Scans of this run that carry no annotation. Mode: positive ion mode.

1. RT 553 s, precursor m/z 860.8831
105.0740 ... 30%
203.1458 ... 38%
313.2735 ... 74%
329.1215 ... 34%
373.1139 ... 51%
377.2676 ... 38%
429.1707 ... 30%
471.2221 ... 44%
497.3079 ... 85%
498.3138 ... 31%
569.3298 ... 47%
569.3627 ... 30%
625.3577 ... 100%
639.3710 ... 33%
665.3833 ... 75%
666.3920 ... 54%
719.4344 ... 32%
735.4241 ... 29%
760.4327 ... 28%
777.4454 ... 56%
829.5189 ... 32%
831.5227 ... 36%

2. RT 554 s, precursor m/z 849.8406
201.0480 ... 18%
226.9467 ... 21%
301.0893 ... 37%
313.2733 ... 20%
329.1188 ... 26%
360.1046 ... 37%
399.2117 ... 22%
497.3066 ... 100%
498.3098 ... 23%
569.3135 ... 17%
570.3589 ... 17%
583.3468 ... 17%
593.2969 ... 27%
625.3644 ... 34%
626.3662 ... 34%
665.3877 ... 89%
666.3891 ... 22%
761.4479 ... 82%
762.4352 ... 19%
763.4500 ... 18%
832.5282 ... 20%
847.5200 ... 55%

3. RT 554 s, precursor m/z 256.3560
190.0167 ... 71%
238.2634 ... 88%
239.2657 ... 100%
254.1523 ... 75%

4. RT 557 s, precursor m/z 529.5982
164.1111 ... 75%
164.9201 ... 100%
171.1163 ... 84%
226.9494 ... 80%
228.1304 ... 80%
251.1184 ... 75%
257.1133 ... 91%
269.1217 ... 86%
283.2563 ... 75%
295.1286 ... 82%
367.6783 ... 77%
378.1481 ... 89%
407.2089 ... 77%
432.2591 ... 84%
444.0116 ... 91%
456.2149 ... 71%
486.8827 ... 100%
497.3077 ... 84%
511.3286 ... 80%
513.4949 ... 75%
526.2839 ... 80%
527.3887 ... 71%

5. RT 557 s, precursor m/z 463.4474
159.0805 ... 64%
165.0096 ... 54%
185.1275 ... 54%
195.8640 ... 56%
200.0941 ... 54%
243.9504 ... 57%
251.2071 ... 64%
265.9584 ... 60%
314.0900 ... 69%
329.1973 ... 100%
337.1836 ... 74%
338.3720 ... 63%
339.1411 ... 59%
356.6825 ... 74%
363.1826 ... 56%
381.3274 ... 57%
389.2004 ... 63%
395.2529 ... 57%
442.2483 ... 56%
460.3892 ... 63%
461.2690 ... 56%
461.3631 ... 57%

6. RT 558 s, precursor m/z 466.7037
74.9674 ... 64%
149.0989 ... 73%
212.0869 ... 75%
214.2520 ... 92%
228.9970 ... 76%
242.2841 ... 81%
265.9625 ... 71%
276.1491 ... 80%
310.2902 ... 80%
315.6651 ... 68%
338.3786 ... 75%
362.2244 ... 88%
431.2179 ... 66%
434.6789 ... 100%
442.2112 ... 73%
450.7287 ... 66%
452.3353 ... 76%
463.7722 ... 75%
463.9872 ... 68%
464.2611 ... 86%
464.3558 ... 90%
464.7890 ... 98%

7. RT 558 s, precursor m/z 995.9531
226.9523 ... 34%
286.2448 ... 29%
306.0638 ... 33%
334.1803 ... 33%
347.1801 ... 26%
377.2206 ... 26%
401.2371 ... 35%
498.2984 ... 29%
524.6104 ... 33%
595.3166 ... 29%
614.4938 ... 33%
659.3557 ... 100%
685.4321 ... 31%
702.2552 ... 27%
731.3550 ... 27%
825.4713 ... 27%
827.4339 ... 34%
828.4423 ... 33%
856.3322 ... 36%
860.5703 ... 29%
992.5474 ... 31%
993.5684 ... 50%

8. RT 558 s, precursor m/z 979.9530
201.0496 ... 59%
211.1520 ... 64%
213.0238 ... 67%
226.9539 ... 100%
317.1055 ... 69%
327.1073 ... 56%
362.9366 ... 54%
419.9020 ... 57%
422.9327 ... 56%
447.9072 ... 58%
452.3988 ... 54%
556.2963 ... 56%
576.3145 ... 59%
659.3658 ... 67%
660.3516 ... 79%
672.1410 ... 59%
723.3632 ... 77%
817.5387 ... 57%
817.5842 ... 54%
845.6306 ... 67%
890.7200 ... 56%
977.5799 ... 69%

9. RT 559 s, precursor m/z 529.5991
158.9628 ... 70%
185.0088 ... 59%
197.1137 ... 67%
210.1182 ... 70%
226.9752 ... 71%
280.3009 ... 68%
298.6773 ... 79%
329.1328 ... 86%
347.2690 ... 100%
383.2419 ... 60%
424.8990 ... 76%
442.8558 ... 70%
505.2601 ... 63%
526.2870 ... 48%
527.1838 ... 57%
527.2881 ... 52%
527.4077 ... 70%

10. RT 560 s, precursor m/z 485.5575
161.0794 ... 92%
162.0911 ... 61%
168.1064 ... 100%
184.1004 ... 59%
203.0433 ... 66%
205.1125 ... 59%
206.0254 ... 70%
210.0834 ... 59%
269.7815 ... 75%
294.9373 ... 59%
315.1736 ... 63%
359.2160 ... 64%
386.0276 ... 70%
397.2175 ... 59%
445.4551 ... 71%
448.7746 ... 63%
450.2595 ... 73%
478.3029 ... 76%
482.3342 ... 75%
483.2632 ... 63%
483.3289 ... 68%
483.5607 ... 70%

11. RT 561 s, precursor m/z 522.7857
140.1059 ... 64%
199.2055 ... 60%
268.2996 ... 60%
270.3192 ... 91%
272.3330 ... 67%
273.1414 ... 63%
313.2792 ... 60%
372.1399 ... 97%
373.1385 ... 72%
373.9114 ... 78%
383.8255 ... 66%
389.0981 ... 60%
411.7461 ... 73%
450.5081 ... 64%
451.0911 ... 67%
456.3081 ... 61%
479.2776 ... 82%
485.2286 ... 72%
500.3202 ... 60%
503.2618 ... 67%
507.4223 ... 61%
519.8418 ... 100%

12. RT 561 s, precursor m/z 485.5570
79.9878 ... 100%
200.9561 ... 98%
201.0351 ... 59%
209.2361 ... 83%
243.1150 ... 90%
263.1815 ... 88%
274.1320 ... 69%
302.1286 ... 64%
313.1243 ... 64%
339.6613 ... 63%
373.3768 ... 64%
374.1654 ... 73%
399.1625 ... 71%
400.2246 ... 68%
436.7337 ... 66%
466.2948 ... 66%
477.3108 ... 92%
482.2791 ... 76%
482.5325 ... 66%
483.2678 ... 61%
483.4683 ... 59%

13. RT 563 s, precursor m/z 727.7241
127.0326 ... 15%
169.1038 ... 17%
199.1273 ... 19%
207.0979 ... 17%
215.1373 ... 17%
217.0941 ... 16%
243.0936 ... 17%
287.1779 ... 28%
313.2680 ... 27%
399.1831 ... 19%
455.3233 ... 17%
465.8145 ... 16%
471.2195 ... 100%
472.2221 ... 26%
473.2252 ... 17%
475.3488 ... 16%
497.3045 ... 28%
499.3050 ... 17%
518.3854 ... 16%
526.4073 ... 16%
612.4464 ... 16%
725.6998 ... 16%

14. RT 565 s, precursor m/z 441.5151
111.0801 ... 55%
131.0807 ... 54%
150.0844 ... 61%
182.9171 ... 59%
186.0791 ... 70%
200.9817 ... 92%
218.0419 ... 62%
221.2295 ... 66%
226.9540 ... 93%
236.0506 ... 68%
243.0750 ... 100%
288.9135 ... 61%
307.2482 ... 92%
313.0262 ... 63%
352.2362 ... 61%
372.1557 ... 54%
377.0386 ... 66%
415.2383 ... 69%
425.3828 ... 65%
437.2417 ... 82%
438.2442 ... 66%
439.2472 ... 69%

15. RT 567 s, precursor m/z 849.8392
185.0430 ... 15%
226.9510 ... 13%
341.2995 ... 11%
427.1743 ... 11%
475.3199 ... 16%
497.3061 ... 46%
522.6027 ... 14%
583.3381 ... 15%
625.3554 ... 28%
626.3818 ... 13%
665.3893 ... 14%
667.4124 ... 13%
705.4147 ... 16%
721.4101 ... 24%
722.4214 ... 10%
761.4355 ... 14%
762.4482 ... 13%
831.5253 ... 13%
832.5084 ... 12%
834.5339 ... 13%
846.6035 ... 11%
847.5193 ... 100%

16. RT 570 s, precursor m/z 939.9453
143.0842 ... 12%
201.1644 ... 20%
239.2328 ... 16%
243.2173 ... 15%
255.2087 ... 13%
257.2585 ... 12%
283.2013 ... 12%
285.2210 ... 28%
301.2186 ... 14%
313.2730 ... 100%
314.2766 ... 24%
439.3071 ... 17%
475.3207 ... 15%
522.5875 ... 17%
613.4831 ... 17%
615.4971 ... 62%
616.4990 ... 39%
617.4921 ... 17%
637.3758 ... 19%
638.3807 ... 13%
777.5483 ... 18%
937.5905 ... 20%

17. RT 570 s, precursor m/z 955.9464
201.1243 ... 11%
258.2525 ... 14%
283.2057 ... 20%
293.1745 ... 15%
301.2157 ... 15%
313.2714 ... 100%
314.2772 ... 34%
315.2737 ... 14%
375.2508 ... 17%
463.2732 ... 12%
522.5930 ... 19%
523.5980 ... 16%
531.4051 ... 29%
532.4116 ... 25%
613.4839 ... 24%
631.4880 ... 17%
632.5005 ... 13%
677.4371 ... 11%
693.4562 ... 17%
775.5296 ... 12%
793.5460 ... 12%
953.5677 ... 13%

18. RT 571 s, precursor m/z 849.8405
185.0465 ... 17%
239.2458 ... 12%
301.0876 ... 21%
313.2720 ... 81%
315.1077 ... 13%
316.1068 ... 14%
369.1462 ... 13%
375.2043 ... 12%
446.3375 ... 13%
497.3049 ... 49%
498.3135 ... 17%
531.4079 ... 19%
569.3205 ... 23%
625.3576 ... 29%
626.3528 ... 16%
679.4074 ... 12%
682.3666 ... 11%
693.4526 ... 13%
721.4086 ... 19%
732.4417 ... 12%
759.4359 ... 39%
847.5159 ... 100%

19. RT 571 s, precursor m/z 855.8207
131.0829 ... 6%
173.0943 ... 5%
175.1123 ... 6%
183.1158 ... 14%
201.1262 ... 7%
203.1447 ... 6%
219.1340 ... 8%
226.9523 ... 8%
275.1613 ... 5%
313.2734 ... 100%
314.2781 ... 21%
373.0621 ... 6%
437.2174 ... 8%
466.5460 ... 5%
531.4050 ... 24%
532.4078 ... 14%
533.4039 ... 9%
675.4387 ... 15%
693.4541 ... 11%
851.5471 ... 7%
852.5703 ... 5%
853.5509 ... 5%

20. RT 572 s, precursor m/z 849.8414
183.1167 ... 15%
301.0897 ... 27%
313.2722 ... 73%
314.2777 ... 22%
424.2787 ... 11%
494.1635 ... 11%
497.3061 ... 25%
498.3089 ... 18%
523.6088 ... 14%
531.4054 ... 21%
569.3221 ... 12%
625.3643 ... 14%
665.3960 ... 11%
675.4447 ... 15%
687.4604 ... 12%
719.3956 ... 14%
721.4080 ... 23%
731.4328 ... 11%
759.4114 ... 11%
760.4326 ... 14%
762.4461 ... 11%
847.5168 ... 100%

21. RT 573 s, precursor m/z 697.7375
122.0964 ... 44%
184.1250 ... 58%
193.0925 ... 44%
226.9525 ... 100%
281.0645 ... 43%
292.0950 ... 63%
292.9185 ... 42%
313.2683 ... 74%
314.2759 ... 47%
353.0850 ... 42%
354.2337 ... 49%
362.9407 ... 43%
458.3518 ... 43%
562.8578 ... 52%
591.2075 ... 49%
664.3904 ... 51%
664.9178 ... 56%
676.4583 ... 68%
676.5229 ... 55%
682.3847 ... 44%
682.4979 ... 44%
695.4708 ... 68%

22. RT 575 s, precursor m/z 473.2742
116.0517 ... 9%
123.1119 ... 8%
133.0816 ... 8%
149.0551 ... 8%
172.1160 ... 34%
173.1166 ... 28%
214.0822 ... 8%
215.1286 ... 11%
226.9571 ... 9%
227.1880 ... 8%
270.0171 ... 13%
270.9726 ... 10%
288.0346 ... 14%
336.9210 ... 8%
343.2503 ... 9%
397.1584 ... 8%
437.4251 ... 12%
439.4623 ... 9%
441.2828 ... 22%
462.9719 ... 8%
471.1056 ... 100%
471.4933 ... 9%

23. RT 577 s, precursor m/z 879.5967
172.1174 ... 6%
226.9528 ... 6%
268.0165 ... 3%
277.1815 ... 4%
286.0296 ... 4%
348.0256 ... 3%
431.1643 ... 3%
471.1055 ... 100%
472.1082 ... 38%
473.1028 ... 75%
474.1053 ... 15%
474.9323 ... 3%
475.1010 ... 9%
476.0981 ... 3%
522.5946 ... 4%
588.7178 ... 3%
608.3829 ... 4%
720.6113 ... 3%
743.5114 ... 3%
832.5113 ... 3%
876.5403 ... 5%
877.5510 ... 4%

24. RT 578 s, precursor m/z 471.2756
116.0517 ... 16%
125.1356 ... 12%
128.1418 ... 25%
172.1144 ... 100%
174.1025 ... 12%
202.9353 ... 14%
203.2076 ... 17%
218.0681 ... 14%
235.1708 ... 13%
286.0286 ... 36%
288.0323 ... 12%
311.9847 ... 12%
396.2224 ... 12%
401.1287 ... 13%
404.2310 ... 17%
414.2612 ... 15%
451.3490 ... 16%
457.3203 ... 13%
468.3939 ... 14%
468.5400 ... 36%
469.2889 ... 40%
469.3900 ... 12%

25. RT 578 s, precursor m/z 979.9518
164.0830 ... 12%
170.0907 ... 10%
184.1353 ... 8%
239.2280 ... 8%
241.0780 ... 9%
281.1304 ... 9%
294.2472 ... 8%
313.2746 ... 10%
339.3021 ... 10%
346.1310 ... 9%
374.2309 ... 8%
406.1695 ... 8%
497.3873 ... 8%
523.6073 ... 11%
659.3584 ... 46%
660.3670 ... 10%
722.3483 ... 12%
723.3538 ... 20%
815.5331 ... 10%
857.5128 ... 9%
977.5850 ... 100%
977.8466 ... 8%

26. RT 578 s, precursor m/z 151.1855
62.0030 ... 6%
103.0561 ... 8%
106.0652 ... 6%
107.0728 ... 4%
108.0704 ... 7%
120.0784 ... 19%
134.0963 ... 29%
134.1255 ... 6%
135.1029 ... 100%
136.1036 ... 14%
148.1090 ... 7%

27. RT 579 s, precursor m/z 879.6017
172.1124 ... 5%
179.1450 ... 5%
213.0715 ... 6%
217.1025 ... 6%
226.9471 ... 12%
289.0417 ... 5%
336.9313 ... 5%
395.9769 ... 5%
469.2900 ... 6%
470.7091 ... 6%
471.1032 ... 100%
472.1060 ... 26%
473.1024 ... 61%
474.1071 ... 8%
475.1060 ... 12%
522.6005 ... 13%
523.5946 ... 5%
613.3510 ... 5%
679.4171 ... 5%
749.4630 ... 6%
876.5027 ... 6%
876.5798 ... 6%

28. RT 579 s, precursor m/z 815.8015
161.0973 ... 13%
167.0065 ... 11%
235.1237 ... 12%
262.9137 ... 9%
287.1202 ... 9%
311.2682 ... 11%
313.2752 ... 100%
314.2757 ... 29%
339.2801 ... 10%
375.1514 ... 9%
383.2801 ... 10%
397.1752 ... 10%
398.1957 ... 9%
442.3192 ... 10%
457.8523 ... 11%
465.2214 ... 9%
491.3730 ... 13%
493.3831 ... 9%
539.9963 ... 11%
564.3347 ... 10%
677.4477 ... 12%
799.5012 ... 9%

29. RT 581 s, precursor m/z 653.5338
255.1261 ... 40%
313.2722 ... 100%
323.1385 ... 35%
407.2131 ... 39%
421.2310 ... 52%
422.2391 ... 63%
423.2520 ... 49%
450.2824 ... 39%
451.2151 ... 43%
465.2255 ... 63%
501.2259 ... 35%
503.2376 ... 52%
522.2813 ... 36%
549.2864 ... 80%
553.2714 ... 43%
566.2783 ... 93%
575.2685 ... 55%
576.2560 ... 42%
594.2817 ... 43%
607.3072 ... 49%
635.2700 ... 37%
650.4316 ... 54%

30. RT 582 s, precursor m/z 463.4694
109.1008 ... 77%
201.0236 ... 82%
210.1205 ... 68%
218.9208 ... 95%
242.2903 ... 100%
289.1700 ... 79%
325.2449 ... 91%
352.1795 ... 84%
393.2059 ... 64%
418.0844 ... 68%
424.9101 ... 84%
457.0518 ... 68%
460.3714 ... 68%
461.3710 ... 71%

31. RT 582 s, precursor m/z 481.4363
135.0787 ... 100%
158.9624 ... 76%
253.1119 ... 78%
256.3031 ... 94%
258.2723 ... 76%
283.1755 ... 89%
302.0973 ... 89%
317.1860 ... 76%
353.3716 ... 89%
395.2246 ... 87%
433.2890 ... 70%
437.2366 ... 94%
441.2816 ... 85%
460.1665 ... 67%
479.2444 ... 46%

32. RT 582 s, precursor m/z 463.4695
127.0345 ... 54%
138.9870 ... 55%
153.0899 ... 59%
158.9649 ... 72%
199.0935 ... 54%
214.2593 ... 51%
215.1076 ... 55%
242.2811 ... 62%
270.3010 ... 58%
331.1818 ... 66%
345.1209 ... 58%
351.1809 ... 86%
393.2197 ... 66%
424.1969 ... 58%
446.7067 ... 65%
448.2724 ... 61%
450.2503 ... 58%
460.3758 ... 58%
460.8113 ... 53%
461.3118 ... 100%
461.3539 ... 68%
461.4693 ... 54%

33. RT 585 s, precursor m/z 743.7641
142.9370 ... 22%
211.1375 ... 19%
226.9477 ... 18%
228.1366 ... 20%
280.1609 ... 17%
285.2425 ... 20%
347.2333 ... 19%
380.2911 ... 21%
393.2385 ... 27%
395.8904 ... 18%
402.0903 ... 19%
485.2182 ... 22%
487.2501 ... 100%
487.3122 ... 17%
488.2518 ... 25%
497.3055 ... 28%
530.2534 ... 18%
550.5223 ... 18%
561.4419 ... 40%
568.5026 ... 20%
581.4556 ... 23%
741.4656 ... 25%

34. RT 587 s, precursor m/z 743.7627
145.0500 ... 10%
237.1434 ... 11%
313.2834 ... 11%
314.2820 ... 12%
316.9425 ... 11%
401.2092 ... 18%
473.9142 ... 10%
485.2351 ... 20%
487.2524 ... 59%
488.2542 ... 22%
497.3094 ... 42%
498.3129 ... 21%
499.3044 ... 10%
540.8068 ... 10%
581.4353 ... 20%
675.5446 ... 10%
676.4706 ... 11%
712.2505 ... 11%
713.4670 ... 11%
740.5264 ... 15%
741.4713 ... 100%
741.7443 ... 12%

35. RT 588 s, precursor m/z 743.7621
127.0369 ... 12%
163.0994 ... 6%
185.0417 ... 6%
221.1051 ... 6%
226.9527 ... 9%
227.1618 ... 7%
241.0627 ... 6%
253.8790 ... 7%
268.1597 ... 7%
295.8537 ... 6%
307.1353 ... 6%
469.9223 ... 8%
475.3311 ... 6%
485.2372 ... 15%
487.2495 ... 39%
488.2541 ... 13%
497.3106 ... 12%
498.3070 ... 7%
639.4337 ... 6%
740.5168 ... 6%
741.4776 ... 100%
741.6542 ... 6%

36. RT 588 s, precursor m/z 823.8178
159.1182 ... 57%
203.1822 ... 49%
226.9470 ... 66%
227.1788 ... 91%
234.0434 ... 50%
313.2750 ... 73%
376.3010 ... 55%
409.2633 ... 47%
419.1110 ... 48%
427.3218 ... 49%
480.3109 ... 51%
515.2956 ... 46%
524.3364 ... 46%
569.3293 ... 51%
581.3112 ... 59%
645.4884 ... 52%
651.4163 ... 47%
664.4916 ... 49%
743.4893 ... 92%
779.2492 ... 51%
821.4625 ... 46%
821.5175 ... 100%

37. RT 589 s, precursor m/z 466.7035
95.0417 ... 60%
109.0967 ... 63%
126.0631 ... 69%
142.0840 ... 66%
144.1238 ... 68%
185.2059 ... 68%
235.9800 ... 62%
239.2463 ... 92%
242.2470 ... 82%
242.2779 ... 63%
256.8706 ... 60%
265.9646 ... 100%
269.2161 ... 71%
270.3122 ... 71%
275.1046 ... 74%
310.8224 ... 86%
320.3086 ... 92%
427.2801 ... 63%
443.9273 ... 72%
463.7771 ... 71%
464.2833 ... 85%
464.7755 ... 91%

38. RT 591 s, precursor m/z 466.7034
97.0993 ... 51%
116.0499 ... 40%
121.1001 ... 54%
127.1469 ... 40%
149.0259 ... 58%
184.8895 ... 61%
190.0573 ... 44%
213.1224 ... 41%
240.2294 ... 44%
258.9098 ... 60%
268.0360 ... 46%
268.3097 ... 46%
288.8729 ... 41%
304.1173 ... 44%
311.2509 ... 41%
341.1925 ... 43%
341.3248 ... 44%
400.4002 ... 48%
451.3240 ... 46%
463.7724 ... 58%
464.2769 ... 100%
464.7758 ... 49%

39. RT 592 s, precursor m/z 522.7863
142.9383 ... 83%
184.8898 ... 38%
252.8785 ... 35%
268.3003 ... 86%
270.3126 ... 72%
271.3188 ... 49%
272.3239 ... 48%
298.3474 ... 37%
318.8689 ... 42%
333.1082 ... 43%
349.2705 ... 49%
373.4085 ... 50%
386.7321 ... 42%
390.2813 ... 48%
407.3783 ... 37%
416.7321 ... 54%
451.3458 ... 36%
480.5123 ... 44%
492.3383 ... 43%
519.3724 ... 100%
519.8254 ... 43%
520.3174 ... 38%

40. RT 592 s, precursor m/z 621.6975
97.0955 ... 23%
121.0652 ... 23%
121.0966 ... 49%
135.0838 ... 24%
137.0605 ... 68%
138.0596 ... 27%
145.1004 ... 27%
147.1182 ... 27%
149.0941 ... 32%
165.1428 ... 29%
167.1091 ... 51%
182.1244 ... 28%
213.1691 ... 25%
226.9519 ... 23%
231.1746 ... 46%
277.1815 ... 100%
287.7078 ... 31%
341.2260 ... 23%
418.3502 ... 25%
476.7948 ... 35%
557.4186 ... 27%
619.3955 ... 32%

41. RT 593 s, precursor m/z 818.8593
231.1712 ... 5%
249.1847 ... 10%
277.1801 ... 25%
278.1818 ... 10%
313.2740 ... 20%
349.1980 ... 34%
351.2227 ... 10%
497.3104 ... 28%
498.3123 ... 20%
567.2787 ... 100%
568.2838 ... 15%
589.4471 ... 40%
590.4507 ... 13%
591.4512 ... 6%
607.4575 ... 9%
621.4645 ... 8%
623.4786 ... 5%
639.4843 ... 5%
661.4570 ... 11%
815.5148 ... 6%
815.5222 ... 10%
816.5326 ... 8%

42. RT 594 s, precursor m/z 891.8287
201.0358 ... 5%
245.1365 ... 5%
299.2384 ... 6%
349.2038 ... 8%
361.3128 ... 5%
371.1799 ... 9%
393.2234 ... 5%
521.3577 ... 5%
537.3040 ... 11%
538.3094 ... 5%
567.2645 ... 6%
592.2532 ... 5%
609.2874 ... 6%
677.5379 ... 5%
735.3970 ... 6%
823.5188 ... 100%
824.5233 ... 50%
825.5278 ... 36%
826.5247 ... 5%
845.5090 ... 6%
846.4956 ... 7%
889.5560 ... 6%

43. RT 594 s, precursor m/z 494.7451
158.9605 ... 49%
199.1304 ... 54%
213.2216 ... 46%
270.3164 ... 44%
281.1413 ... 48%
285.1992 ... 44%
288.9276 ... 53%
305.2468 ... 45%
378.3154 ... 58%
390.3563 ... 58%
391.3397 ... 54%
416.2411 ... 48%
425.9132 ... 64%
460.3947 ... 47%
472.2660 ... 45%
477.3950 ... 97%
478.3928 ... 45%
479.3968 ... 46%
492.1224 ... 51%
492.3067 ... 48%
492.5497 ... 100%
493.2377 ... 96%

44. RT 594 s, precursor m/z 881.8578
173.1330 ... 19%
257.1203 ... 19%
263.2576 ... 21%
270.1058 ... 19%
439.3545 ... 19%
453.1783 ... 23%
456.1906 ... 19%
471.0987 ... 19%
496.2270 ... 23%
522.5991 ... 33%
545.3074 ... 27%
546.3168 ... 27%
609.0173 ... 20%
711.4070 ... 56%
752.4504 ... 27%
765.4385 ... 20%
793.4464 ... 100%
794.4503 ... 56%
795.4522 ... 28%
815.5043 ... 23%
879.5765 ... 43%
879.6310 ... 24%

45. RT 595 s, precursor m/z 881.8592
185.0443 ... 15%
200.9653 ... 15%
201.1679 ... 18%
405.2733 ... 16%
471.1025 ... 25%
477.2083 ... 21%
489.2409 ... 15%
497.3033 ... 17%
522.6041 ... 27%
545.3059 ... 22%
546.3124 ... 24%
610.9095 ... 19%
711.3997 ... 59%
712.4083 ... 18%
752.4454 ... 31%
793.4482 ... 100%
794.4557 ... 63%
795.4562 ... 39%
861.5293 ... 17%
863.5450 ... 31%
864.5460 ... 23%
879.5604 ... 41%

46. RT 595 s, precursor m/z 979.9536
176.1385 ... 42%
226.9495 ... 32%
285.3305 ... 38%
311.2553 ... 35%
330.2389 ... 35%
359.0926 ... 35%
427.2819 ... 34%
495.1907 ... 38%
496.5908 ... 37%
497.3036 ... 49%
522.6042 ... 38%
523.6002 ... 32%
537.3154 ... 37%
628.9064 ... 37%
659.3621 ... 100%
660.3768 ... 62%
661.3665 ... 48%
695.4870 ... 35%
722.3339 ... 36%
817.5358 ... 32%
903.4448 ... 32%
977.5853 ... 60%

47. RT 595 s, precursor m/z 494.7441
129.9899 ... 58%
149.1283 ... 39%
184.8954 ... 37%
193.1978 ... 42%
226.9492 ... 100%
275.2345 ... 38%
295.2628 ... 37%
299.1939 ... 40%
329.2597 ... 36%
331.2484 ... 36%
348.1972 ... 42%
352.3193 ... 37%
360.2435 ... 42%
376.3368 ... 36%
381.7950 ... 51%
431.3840 ... 62%
459.3965 ... 49%
463.7866 ... 43%
477.3979 ... 71%
478.4068 ... 54%
492.2154 ... 41%
492.3039 ... 75%

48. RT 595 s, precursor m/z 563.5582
100.1245 ... 15%
120.9931 ... 19%
179.0749 ... 19%
181.0763 ... 15%
197.0806 ... 42%
219.0632 ... 18%
325.8496 ... 15%
362.9227 ... 16%
391.2276 ... 16%
418.3183 ... 16%
430.9117 ... 34%
435.9375 ... 15%
451.2296 ... 22%
477.3170 ... 17%
496.8347 ... 16%
529.3392 ... 16%
529.8240 ... 19%
532.8613 ... 18%
549.5135 ... 15%
560.3976 ... 51%
561.3424 ... 16%
561.3889 ... 100%

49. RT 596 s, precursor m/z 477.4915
123.0986 ... 36%
153.0522 ... 79%
186.1797 ... 38%
193.0508 ... 42%
195.2076 ... 42%
197.0578 ... 37%
257.0625 ... 44%
280.2941 ... 36%
344.2869 ... 62%
365.1876 ... 71%
375.7727 ... 47%
383.2846 ... 45%
403.2682 ... 37%
441.2493 ... 40%
447.2840 ... 40%
458.3555 ... 36%
459.2855 ... 45%
460.2900 ... 64%
474.3454 ... 47%
474.8208 ... 39%
475.1019 ... 100%
475.2986 ... 41%

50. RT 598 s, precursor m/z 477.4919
97.1130 ... 45%
134.9980 ... 47%
151.0707 ... 53%
153.0550 ... 100%
175.0359 ... 53%
177.1111 ... 45%
184.2030 ... 45%
240.1770 ... 52%
298.1752 ... 70%
304.1590 ... 50%
313.2701 ... 50%
353.2264 ... 47%
365.1964 ... 51%
366.2055 ... 48%
392.8320 ... 53%
407.0284 ... 50%
415.1895 ... 53%
459.2878 ... 49%
470.3772 ... 57%
475.1017 ... 65%
475.2246 ... 57%
475.4092 ... 52%

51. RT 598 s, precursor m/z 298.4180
184.8855 ... 100%
185.8946 ... 73%
221.2265 ... 64%
237.1953 ... 75%

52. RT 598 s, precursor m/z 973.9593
169.1037 ... 25%
226.9518 ... 100%
258.0650 ... 25%
285.2203 ... 26%
313.2808 ... 46%
314.2846 ... 25%
339.3024 ... 34%
359.2566 ... 25%
362.9227 ... 42%
364.0874 ... 27%
406.1538 ... 30%
431.9201 ... 23%
441.2908 ... 23%
495.5701 ... 23%
522.6001 ... 75%
523.5986 ... 58%
564.3115 ... 26%
631.4888 ... 25%
659.3597 ... 83%
660.3539 ... 29%
696.8972 ... 24%
971.7512 ... 27%

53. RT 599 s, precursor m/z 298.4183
159.1209 ... 68%
184.8880 ... 92%
232.9887 ... 70%
251.1980 ... 66%
252.8690 ... 100%
257.2445 ... 58%
264.9701 ... 63%
280.2410 ... 58%
282.2721 ... 41%
283.1803 ... 62%
290.1428 ... 58%
295.7925 ... 49%
296.1485 ... 66%
296.2341 ... 72%
296.3266 ... 59%

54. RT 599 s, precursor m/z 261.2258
245.1518 ... 74%
259.0795 ... 100%
259.1212 ... 56%
259.2831 ... 81%

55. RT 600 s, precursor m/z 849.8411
54.0122 ... 32%
129.0929 ... 40%
183.1381 ... 35%
201.0327 ... 39%
226.9471 ... 44%
291.8126 ... 36%
315.1067 ... 34%
329.1220 ... 32%
349.2296 ... 33%
401.1602 ... 39%
404.9122 ... 32%
494.5658 ... 36%
497.3052 ... 44%
498.3223 ... 34%
509.8682 ... 34%
522.5869 ... 44%
569.3308 ... 47%
721.3967 ... 40%
729.3727 ... 34%
762.4388 ... 44%
845.6005 ... 47%
847.5181 ... 100%

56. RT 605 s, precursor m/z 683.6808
119.0832 ... 38%
165.0889 ... 63%
171.1149 ... 47%
199.1300 ... 50%
231.0972 ... 62%
287.0868 ... 44%
327.0926 ... 39%
329.2372 ... 43%
375.2019 ... 49%
378.2991 ... 53%
387.1661 ... 46%
402.0941 ... 38%
405.1160 ... 40%
405.1600 ... 44%
421.2359 ... 40%
507.3862 ... 48%
537.1894 ... 40%
585.4298 ... 39%
593.3661 ... 41%
638.4008 ... 40%
666.3241 ... 50%
681.4931 ... 100%

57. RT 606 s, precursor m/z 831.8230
201.0511 ... 17%
333.9618 ... 19%
341.0419 ... 16%
401.9226 ... 16%
497.3079 ... 68%
498.3079 ... 44%
541.3201 ... 16%
558.2827 ... 16%
569.3285 ... 22%
637.3892 ... 21%
663.4051 ... 17%
690.4466 ... 21%
703.4301 ... 28%
704.4424 ... 19%
743.4595 ... 17%
761.4924 ... 17%
767.4750 ... 16%
785.4778 ... 100%
786.4797 ... 45%
815.5049 ... 18%
829.3567 ... 19%
829.5870 ... 15%

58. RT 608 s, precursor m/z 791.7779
90.9779 ... 15%
125.1367 ... 15%
153.0583 ... 16%
214.1202 ... 17%
226.9524 ... 16%
229.1444 ... 16%
277.1815 ... 17%
299.1482 ... 16%
313.2726 ... 100%
314.2743 ... 22%
373.1857 ... 51%
400.2296 ... 16%
467.3720 ... 76%
468.3756 ... 39%
475.3209 ... 17%
497.3101 ... 21%
535.2498 ... 55%
536.2579 ... 18%
611.4141 ... 21%
629.4281 ... 17%
663.3751 ... 15%
773.4682 ... 18%

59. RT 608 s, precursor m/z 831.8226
137.0962 ... 30%
148.9994 ... 30%
158.9679 ... 24%
181.0787 ... 25%
203.0492 ... 25%
226.9503 ... 34%
239.2385 ... 24%
243.1218 ... 30%
340.2345 ... 25%
413.2585 ... 26%
447.1329 ... 26%
497.3069 ... 96%
498.3148 ... 31%
527.3851 ... 24%
529.2339 ... 35%
663.3543 ... 29%
663.4065 ... 33%
664.4287 ... 32%
677.4286 ... 27%
744.4864 ... 25%
764.5024 ... 28%
785.4776 ... 100%

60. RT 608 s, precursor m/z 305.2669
212.2348 ... 72%
285.1789 ... 71%
302.1363 ... 100%
303.1035 ... 53%
303.1297 ... 72%

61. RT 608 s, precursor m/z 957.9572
161.0923 ... 47%
226.9573 ... 84%
233.1102 ... 42%
243.0598 ... 41%
245.1176 ... 45%
313.2736 ... 50%
361.1953 ... 43%
418.0858 ... 45%
454.8993 ... 46%
494.5692 ... 44%
495.2918 ... 56%
498.8973 ... 43%
522.5931 ... 100%
523.6084 ... 76%
659.3583 ... 51%
697.4919 ... 47%
771.1293 ... 45%
836.6392 ... 48%
909.5239 ... 42%
917.5703 ... 53%
953.6830 ... 57%
955.6002 ... 74%

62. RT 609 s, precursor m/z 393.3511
149.0246 ... 100%
158.9604 ... 30%
242.8706 ... 28%
262.8788 ... 30%
290.2242 ... 27%
323.0824 ... 25%
350.1300 ... 24%
362.1905 ... 24%
391.1498 ... 23%
391.1898 ... 26%
391.2796 ... 61%

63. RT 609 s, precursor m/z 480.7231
158.9754 ... 42%
184.8819 ... 44%
221.1144 ... 35%
242.2911 ... 45%
256.3040 ... 53%
276.9467 ... 45%
277.9475 ... 40%
281.1111 ... 35%
311.1425 ... 39%
311.1776 ... 34%
330.8643 ... 40%
348.8951 ... 46%
351.6917 ... 37%
367.1145 ... 38%
375.1831 ... 38%
399.0681 ... 45%
415.9770 ... 56%
477.3220 ... 63%
478.2383 ... 45%
478.2818 ... 41%
478.3188 ... 100%
478.7388 ... 43%

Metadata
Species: Cyanobacteria
Acquired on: maXis
Preparation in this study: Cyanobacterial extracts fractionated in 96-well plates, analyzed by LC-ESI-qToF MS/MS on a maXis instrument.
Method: LC-ESI-qToF MS/MS, maXis
Title: Cyanobacteria
Accession: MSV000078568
